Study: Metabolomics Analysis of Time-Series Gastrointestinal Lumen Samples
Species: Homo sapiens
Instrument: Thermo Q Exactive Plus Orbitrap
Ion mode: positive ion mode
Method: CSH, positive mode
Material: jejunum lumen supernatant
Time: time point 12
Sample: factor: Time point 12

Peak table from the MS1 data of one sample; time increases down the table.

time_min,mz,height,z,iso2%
6.25,436.329,2.5e5,-,-
6.25,450.343,1.3e5,-,-
6.26,214.102,1.0e6,-,-
6.26,214.033,7.2e5,-,-
6.26,791.630,5.1e5,-,-
6.26,568.569,4.7e5,-,-
6.26,197.151,1.8e5,-,-
6.26,196.181,1.5e5,-,-
6.26,197.157,1.2e5,-,-
6.27,194.118,3.2e5,-,-
6.27,214.113,1.8e5,-,-
6.27,350.256,1.7e5,-,-
6.27,878.590,9.3e5,1,19
6.27,214.145,5.2e5,-,-
6.27,811.104,2.4e5,1,-
6.27,826.576,2.2e5,-,-
6.27,868.561,1.7e5,1,33
6.28,198.197,1.3e5,-,-
6.29,214.031,6.7e5,-,-
6.30,946.579,1.8e5,1,-
6.30,569.573,1.5e5,-,-
6.33,488.874,1.4e5,-,-
6.34,550.631,4.8e5,1,-
6.34,198.197,1.2e5,-,-
6.34,196.181,1.6e5,-,-
6.34,237.078,1.2e5,-,-
6.36,214.036,4.0e5,-,-
6.36,236.169,2.0e5,-,-
6.37,449.339,2.9e5,-,-
6.37,836.618,2.9e5,1,-
6.37,341.318,1.5e5,-,-
6.37,564.501,1.5e5,-,-
6.37,742.539,9.5e5,1,13
6.37,764.521,6.5e5,1,16
6.37,832.509,3.1e5,1,-
6.37,900.496,1.9e5,-,-
6.37,828.696,1.8e5,1,-
6.37,196.160,1.7e5,-,-
6.37,579.537,1.4e5,-,-
6.38,684.206,9.7e5,1,42
6.38,214.147,6.7e5,-,-
6.39,214.121,1.2e5,-,-
6.40,660.559,7.2e5,1,15
6.40,688.591,3.1e5,1,-
6.40,343.333,2.1e5,-,-
6.40,422.329,1.7e5,-,-
6.40,383.365,1.3e5,-,-
6.40,214.101,9.8e5,1,-
6.40,681.488,3.7e5,1,-
6.40,213.228,1.8e5,-,-
6.40,214.958,1.7e5,-,-
6.41,158.035,1.2e5,-,-
6.43,588.535,1.3e5,-,-
6.45,214.151,4.9e5,-,-
6.47,590.517,3.2e5,1,-
6.47,595.472,3.1e5,1,-
6.47,618.548,2.6e5,-,-
6.47,611.547,1.4e5,-,-
6.48,135.102,6.1e5,1,-
6.48,198.197,1.3e5,-,-
6.49,631.473,1.9e5,-,-
6.49,151.097,2.1e5,-,-
6.49,196.181,1.6e5,-,-
6.49,804.550,1.5e5,-,-
6.50,615.499,9.8e5,1,8
6.50,610.544,3.3e5,-,-
6.51,131.163,8.2e5,-,-
6.52,217.106,1.9e5,-,-
6.53,214.151,6.0e5,-,-
6.53,198.197,1.4e5,-,-
6.53,139.124,6.3e5,-,-
6.53,200.193,1.7e5,-,-
6.56,664.591,8.4e5,1,12
6.56,720.653,2.4e5,1,-
6.56,706.637,2.1e5,1,-
6.56,601.522,1.4e5,-,-
6.56,450.360,1.3e5,-,-
6.57,1031.793,1.6e5,-,-
6.60,142.004,4.0e5,-,-
6.60,192.139,1.9e5,-,-
6.61,196.180,1.6e5,-,-
6.61,195.124,3.0e5,-,-
6.61,436.329,1.6e5,-,-
6.62,410.858,1.2e5,-,-
6.63,274.275,3.3e5,-,-
6.63,840.657,2.3e5,1,-
6.63,866.673,2.1e5,1,-
6.63,159.027,1.5e5,-,-
6.63,844.691,1.4e5,-,-
6.63,624.239,1.4e5,1,-
6.64,429.242,7.3e5,-,-
6.64,588.555,1.7e5,-,-
6.64,653.677,1.3e5,-,-
6.66,196.162,1.5e5,-,-
6.67,565.569,8.4e5,1,-
6.67,587.551,3.3e5,-,-
6.67,666.690,2.9e5,1,-
6.67,196.181,1.7e5,-,-
6.67,610.628,3.5e5,1,-
6.67,652.675,3.4e5,-,-
